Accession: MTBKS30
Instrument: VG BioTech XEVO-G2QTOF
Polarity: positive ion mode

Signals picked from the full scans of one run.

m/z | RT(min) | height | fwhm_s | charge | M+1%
308.088 | 3.68 | 2.0e2 | 3 | - | -
205.050 | 3.68 | 1.6e2 | 3 | - | -
400.159 | 3.68 | 1.6e2 | 2 | - | -
190.957 | 3.68 | 1.5e2 | 4 | - | -
341.060 | 3.69 | 2.6e2 | 2 | - | -
216.120 | 3.69 | 2.2e2 | 4 | - | -
757.213 | 3.69 | 2.0e2 | 3 | - | -
369.110 | 3.69 | 1.9e2 | 4 | - | -
183.138 | 3.69 | 1.5e2 | 6 | - | -
186.954 | 3.70 | 2.6e2 | 2 | - | -
381.127 | 3.70 | 1.7e2 | 3 | - | -
153.127 | 3.70 | 1.4e2 | 8 | - | -
480.178 | 3.70 | 1.6e2 | 2 | - | -
135.115 | 3.70 | 1.4e2 | 4 | - | -
330.184 | 3.71 | 2.6e2 | 2 | - | -
162.054 | 3.71 | 1.9e2 | 2 | - | -
293.101 | 3.71 | 1.8e2 | 5 | - | -
216.125 | 3.71 | 3.9e2 | 5 | - | -
537.206 | 3.71 | 1.9e2 | 3 | - | -
126.092 | 3.71 | 1.3e2 | 7 | - | -
344.090 | 3.71 | 3.3e2 | 2 | - | -
373.073 | 3.71 | 2.1e2 | 4 | - | -
538.224 | 3.71 | 1.5e2 | 2 | - | -
568.180 | 3.71 | 1.3e2 | 2 | - | -
375.062 | 3.72 | 2.1e2 | 2 | - | -
128.952 | 3.72 | 2.0e2 | 4 | - | -
537.195 | 3.72 | 1.7e2 | 2 | - | -
141.094 | 3.72 | 1.4e2 | 3 | - | -
389.214 | 3.72 | 4.5e2 | 3 | - | -
843.256 | 3.72 | 2.4e2 | 3 | - | -
533.125 | 3.72 | 2.2e2 | 3 | - | -
933.278 | 3.72 | 1.9e2 | 1 | - | -
390.225 | 3.72 | 1.8e2 | 4 | - | -
535.134 | 3.72 | 1.7e2 | 3 | - | -
480.165 | 3.72 | 1.6e2 | 1 | - | -
171.991 | 3.73 | 2.7e2 | 2 | - | -
549.169 | 3.73 | 1.9e2 | 6 | - | -
341.062 | 3.73 | 5.8e2 | 3 | - | -
519.191 | 3.73 | 4.0e2 | 3 | - | -
227.165 | 3.73 | 2.7e2 | 4 | - | -
